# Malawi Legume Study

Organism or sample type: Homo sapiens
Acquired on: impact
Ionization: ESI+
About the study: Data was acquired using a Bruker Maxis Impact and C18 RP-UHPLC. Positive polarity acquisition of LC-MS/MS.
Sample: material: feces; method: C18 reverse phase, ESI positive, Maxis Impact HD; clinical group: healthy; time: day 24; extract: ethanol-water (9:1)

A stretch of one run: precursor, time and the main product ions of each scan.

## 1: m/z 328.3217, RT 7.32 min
328.3180 100
311.2913 12
310.3143 12
291.2048 7
267.2429 6
227.1393 5
312.2894 5
179.1096 5
83.0889 5
118.9985 4
184.0741 4
297.0175 4
137.0919 4
129.1200 4
231.0771 4
109.0974 3
265.2521 3
131.0629 3

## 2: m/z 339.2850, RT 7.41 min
339.2843 100
337.1031 39
337.2704 15
121.1027 3
189.1589 2
321.3357 2
337.0165 2
205.0804 2
95.0310 2
139.0886 2
219.8680 2
321.0524 2
95.0777 2
135.1157 2
115.0906 2
247.2425 1
248.2074 1
265.2391 1

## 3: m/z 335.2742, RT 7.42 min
189.0064 100
196.1395 100
204.1293 96
205.1440 89
299.2952 89
259.1412 82
172.1085 71
222.2274 71
253.0964 68
316.2169 64
317.2293 61

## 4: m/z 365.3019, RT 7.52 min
365.3002 100
363.2908 10
339.2217 5
363.2550 5
151.0821 4
158.9563 4
211.2073 3
363.1870 3
252.1325 3
205.0348 3
279.2326 3
132.9901 3
347.3110 3
349.0250 3
90.9774 3
123.0309 3
242.0442 3
159.0097 3

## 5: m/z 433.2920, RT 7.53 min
433.2919 100
120.0798 45
166.0846 24
233.0746 13
431.1798 11
431.4048 11
366.3081 9
431.3428 9
430.4876 9
193.1595 8
397.2281 8
121.0847 8
159.9960 8
167.0924 8
174.9865 8
239.1429 8
251.1269 8
163.0304 7

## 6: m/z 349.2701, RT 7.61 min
349.2680 100
347.2648 11
347.2193 10
151.0939 9
347.3512 8
299.0488 7
304.8781 7
287.0436 5
313.0832 5
146.0784 4
285.1576 4
313.2931 4
329.2821 4

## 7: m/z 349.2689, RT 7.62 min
349.2657 100
86.0982 9
322.1766 7
329.1992 7
226.9536 7
290.8866 7
233.1040 6
81.0703 5
266.1333 5

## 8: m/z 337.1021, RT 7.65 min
337.1028 100
213.1791 6
145.0146 6
250.9944 5
163.0214 5
240.2740 5
221.1275 5
267.1799 4
323.3278 4
183.0290 4
173.0680 4
264.2686 3
140.9858 3
124.9975 3
184.8867 3

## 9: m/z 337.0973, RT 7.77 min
337.1007 100
335.3044 30
139.0844 8
324.7016 8
279.0867 7
316.9792 7
128.1023 7
186.8793 6
318.3025 6
296.1449 6
320.2851 5
135.0049 5
189.0066 5
260.8553 5
214.1187 4
270.9781 4
233.1823 4

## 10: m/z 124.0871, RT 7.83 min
124.0873 100
107.0613 6

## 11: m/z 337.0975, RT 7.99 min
337.1014 100
335.3030 12
132.9921 6
215.1523 5
221.2234 4
317.2992 4
335.1829 4
233.1500 4
308.9066 4
85.1012 3
94.9429 3

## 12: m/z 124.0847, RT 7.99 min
124.0875 100
83.0632 4
85.0781 3

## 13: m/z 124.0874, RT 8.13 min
124.0870 100
123.0911 11
124.0377 5
123.9656 4

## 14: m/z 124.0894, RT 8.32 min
124.0863 100
107.0535 2
97.0296 2
83.0609 2

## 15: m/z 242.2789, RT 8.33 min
242.2828 100
184.8846 22
149.0881 5
201.9731 5
225.0833 5
197.9890 4
220.8747 4

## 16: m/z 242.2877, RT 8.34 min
113.0562 100
99.1199 87
85.1003 81
107.9664 81
173.0757 81
225.1236 81
198.1020 77
142.9681 68
215.8910 58

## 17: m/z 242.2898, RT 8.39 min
201.0712 100
90.9766 96
185.1317 87
126.9611 79
210.8792 67

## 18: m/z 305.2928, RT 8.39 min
305.2923 100
250.1719 9
162.9041 8
164.9109 7
123.0876 7
290.2616 6
246.9443 6
289.2757 6

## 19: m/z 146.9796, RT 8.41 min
123.9636 100
146.9785 12
133.9590 5
124.1540 5

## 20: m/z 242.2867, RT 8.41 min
184.8884 100
197.1131 91
161.1300 78
220.9035 74

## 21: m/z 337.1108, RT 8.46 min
335.2267 100
88.0726 73
236.8781 73
253.1756 73
151.1470 56
320.1099 56
277.1355 53
296.1442 50

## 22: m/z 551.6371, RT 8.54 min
298.3179 100
168.1402 95
384.2126 92
549.3489 87
184.0606 85
470.7050 79
165.0822 77
300.2871 74
264.2615 72
445.2752 72
549.4232 72
221.1098 69
261.1297 69
177.1634 67
298.3514 67
319.2215 67
385.7262 67
269.8692 64

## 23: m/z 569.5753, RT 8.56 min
300.2896 100
282.2793 37
566.5568 22
298.2787 21
283.2764 13
301.2818 10
567.2745 9
551.6855 8
84.0891 7
284.3035 7
379.3948 7
82.0717 7
158.0582 7
215.1600 7
151.0716 6
184.8837 6
259.0735 6
264.2641 6

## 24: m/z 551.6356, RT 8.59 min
551.6314 100
298.3490 26
184.0701 9
284.8091 8
419.9643 8
296.3179 7
302.8530 7
282.2751 7
425.2154 7
107.9649 7
87.0463 7
243.0870 6
459.8298 6
466.0529 6
549.3994 6
264.2650 6
280.8994 6
384.7472 6

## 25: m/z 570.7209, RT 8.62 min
568.5687 100
300.2869 49
282.2784 28
570.7235 18
568.5091 14
283.2834 14
301.2901 13
270.2769 10
312.3216 9
567.5553 7
282.1405 5
568.3894 4
299.2679 4
300.2435 4
264.2611 4
216.9245 4
144.0672 3
181.9842 3

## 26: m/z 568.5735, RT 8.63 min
568.5681 100
300.2889 43
282.2779 32
566.5649 21
312.3274 17
301.2982 13
284.8142 9
264.2570 8
109.1057 8
283.2830 8
252.2654 8
123.1156 7
284.2966 6
479.5125 6
565.5643 5
112.0722 5
254.2789 5
311.3161 5

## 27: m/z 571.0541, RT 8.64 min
568.5668 100
300.2877 79
571.0474 55
282.2774 52
301.2869 34
283.2800 13
313.3211 12
455.8489 12
145.0961 12
567.5469 11
184.8852 10
252.2889 9
264.2726 8
226.9459 8
284.2741 8
82.9451 7
95.0900 7
324.8177 7

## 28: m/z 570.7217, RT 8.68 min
568.5686 100
300.2885 48
570.7178 30
282.2796 28
301.2896 12
283.2811 7
568.4860 5
284.2846 4
567.5452 4
298.2767 4
117.0894 4
247.2328 3
264.2639 3
296.9038 3
312.3228 3
385.9997 3
240.2498 3
128.1052 3

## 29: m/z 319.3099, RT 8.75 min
319.3067 100
184.8868 16
123.0921 16
173.0254 3
185.8981 3
312.9116 3
317.6621 3
80.9540 2
185.8723 2
300.2735 2
304.2998 2
252.8712 2

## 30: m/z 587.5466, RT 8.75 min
587.5511 100
585.4728 22
251.0881 14
447.3736 13
80.9512 12
237.1172 12
104.1044 11
124.9988 11
579.9178 11
87.9785 11
119.0313 10
190.0471 9
168.0643 9
226.0603 9
282.6921 9
583.4098 9
363.3122 8
127.0437 8

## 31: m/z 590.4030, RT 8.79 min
587.5500 100
588.5544 60
264.2626 36
576.5662 17
263.2361 15
236.2361 13
204.0822 12
282.8954 11
216.9222 10
312.3225 10
515.3691 10
138.0528 9
157.1075 9
184.8883 9
267.1678 8
107.0858 8
217.9243 8
554.3799 8

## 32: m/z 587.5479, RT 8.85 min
587.5488 100
190.8986 3
204.0881 3
558.0201 3
175.1292 2
245.1432 2
561.0630 2
521.6627 2
417.0404 2
286.1303 2
264.2642 2
265.2303 2
568.5330 2
263.2042 2
283.2826 2
448.7170 2
565.6080 2
579.8047 2

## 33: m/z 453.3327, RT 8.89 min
453.3307 100
187.0350 62
216.9217 21
284.8087 9
319.1550 7
436.4135 7
451.2725 7
90.9769 7
184.8856 7
451.3023 7
250.0693 6
386.9621 6
81.0729 6
388.7473 6
410.7852 6
80.9485 6
166.9950 6
162.0379 5

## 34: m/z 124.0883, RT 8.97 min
124.0863 100
92.9768 1
107.0594 1
97.0374 1
115.9634 1

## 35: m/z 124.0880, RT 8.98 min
124.0860 100
83.0636 3
108.0535 1
102.9555 1
115.9669 1
84.0424 1
107.0672 1

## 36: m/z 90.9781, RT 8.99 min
88.0070 100
90.9786 20

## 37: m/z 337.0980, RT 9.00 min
335.2195 100
100.0775 73
257.1270 62
98.1049 57
335.1676 51
295.1450 46
300.7828 43

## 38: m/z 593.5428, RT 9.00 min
576.5692 100
264.2690 83
263.2331 76
236.2329 66
245.2213 47
309.2759 44
577.5823 40
265.2717 26
179.1784 25
282.2791 20
224.2377 18
199.1669 16
227.1959 16
197.1496 15
313.2710 15
83.0895 15
163.1486 15
162.1328 15

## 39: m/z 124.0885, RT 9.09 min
124.0864 100
83.0621 4
84.0586 1
116.9722 1
115.9605 1

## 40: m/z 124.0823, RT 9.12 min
124.0862 100
83.0623 2
84.0404 2

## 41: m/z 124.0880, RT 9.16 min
124.0866 100
82.9657 1
115.9642 1
116.9754 1

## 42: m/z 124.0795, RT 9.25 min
83.0615 100
116.9724 44

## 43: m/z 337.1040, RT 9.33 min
337.1016 100
317.7780 7
175.8242 6
324.1758 5
218.8717 5
335.1964 5
216.1049 4
123.0404 4
86.0956 4
159.1714 4
291.2036 4
190.8896 3
303.3076 3

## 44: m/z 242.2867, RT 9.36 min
242.2836 100
85.1036 26
184.8857 8
133.9753 6
161.9706 5
179.9784 5
201.0956 4

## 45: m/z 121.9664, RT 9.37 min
121.9669 100
80.0515 8
94.0703 6

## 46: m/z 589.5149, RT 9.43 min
587.5490 100
589.5104 76
226.9457 9
587.3939 8
282.2851 8
158.9897 7
311.2892 7
586.2786 7
258.8918 6
264.2741 6
205.0587 6
586.0535 6
117.0803 6
385.1522 6
316.2867 5
374.2417 5
181.1942 5
282.0373 5

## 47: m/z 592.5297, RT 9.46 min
592.5311 100
589.5125 41
590.5147 28
589.5585 15
311.2884 10
264.2635 9
589.3965 9
216.9246 7
265.2530 7
252.2632 7
191.1737 6
313.2742 6
341.2633 6
555.0154 6
590.4584 6
310.2492 5
97.1059 5
252.2344 4

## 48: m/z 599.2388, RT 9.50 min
230.8904 100
232.9123 64
531.2504 56
549.2594 51
164.9212 47
184.8908 41
180.9242 40
146.9096 37
162.8995 36
597.5295 35
599.2424 34
413.7945 32
148.0127 28
533.2451 28
315.2857 27
596.5496 27
257.2538 26
213.0075 25

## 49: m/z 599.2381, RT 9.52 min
232.9095 100
531.2493 85
549.2551 55
599.2441 51
162.9093 48
146.9117 46
184.8894 40
597.4647 38
356.2267 34
146.8907 31
269.2325 27
344.2843 25
527.4231 25
251.0572 24
529.2960 23
84.9920 22
596.3939 22
300.2826 21

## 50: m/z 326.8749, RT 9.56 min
90.9775 100
158.9621 55
306.0980 10
228.8887 10
170.1982 7
208.8709 7
325.2650 7
125.0617 7
325.1583 7
256.8842 6
325.3240 6
172.1047 6
134.9893 6
242.0311 6
159.0606 6
159.9654 6
210.8805 6
238.8797 6

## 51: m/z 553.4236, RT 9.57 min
550.6289 100
551.6315 54
553.4203 28
325.2131 9
298.3488 8
216.9191 6
274.1774 5
550.2735 5
273.1810 4
551.3654 4
267.2135 4
370.8703 4
460.3724 3
158.9628 3
296.3279 3
226.9525 3
546.9291 3
387.0078 3

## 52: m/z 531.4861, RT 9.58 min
531.4868 100
226.9476 30
158.9647 13
90.9783 6
515.3441 6
200.9538 5
475.0214 5
83.0834 5
507.3375 5
105.0687 5
303.1461 5
360.9859 5
529.4593 5
180.1366 5
372.8596 5
529.3583 5
247.0853 4
528.4827 4

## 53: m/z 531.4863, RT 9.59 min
531.4874 100
226.9517 22
158.9634 4
306.2795 3
485.5642 3
362.9290 3
528.4630 3
132.1769 2
324.8914 2
490.9594 2
473.2735 2
147.9978 2
509.9041 2
184.8922 2
211.0968 2
218.9220 2
208.9158 2
128.0808 2

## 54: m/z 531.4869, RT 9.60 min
531.4870 100
226.9508 30
90.9764 15
158.9640 11
272.2616 3
306.2726 3
324.2830 3
229.9212 2
226.8337 2
528.5097 2
291.1635 2
306.3102 2
203.1772 2
362.9258 2
182.1087 2
207.1695 2
306.2065 2
279.1192 2

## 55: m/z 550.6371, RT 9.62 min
298.3444 100
273.1827 97
548.4871 72
382.8308 52
178.0283 47
241.1623 41
90.9792 37
195.0176 34
129.0735 33
211.1465 31
245.1181 31
226.9583 29
504.4158 28
157.0982 27
289.1595 27
412.8426 27
280.2206 26
417.9760 25

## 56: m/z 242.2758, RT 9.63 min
85.1034 100
107.9658 70
170.9976 34
238.8800 31
175.9496 29
186.0997 28
182.8853 25
80.9491 22
202.1088 22

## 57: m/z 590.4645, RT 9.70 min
587.4963 100
588.5062 95
588.5576 77
587.5527 70
588.3795 34
349.2576 19
588.9465 17
207.0819 15
587.1548 15
588.8897 13
174.0450 12
404.9084 11
574.5189 11
90.9767 11
316.2352 11
258.0533 10
269.3121 10
352.8979 10

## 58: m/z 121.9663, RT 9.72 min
121.9648 100
103.9570 7

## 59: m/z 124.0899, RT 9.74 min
124.0861 100
83.0630 2
84.0806 1
116.9737 1
107.0589 1
97.0782 1

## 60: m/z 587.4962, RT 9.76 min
587.5035 100
584.5605 65
585.5641 59
566.5576 37
298.3065 20
567.5577 19
316.3262 18
268.2971 15
245.2270 14
280.2947 14
554.1970 14
125.0963 13
566.4926 13
584.4612 12
547.4083 12
317.3213 11
324.2855 11
568.4856 11
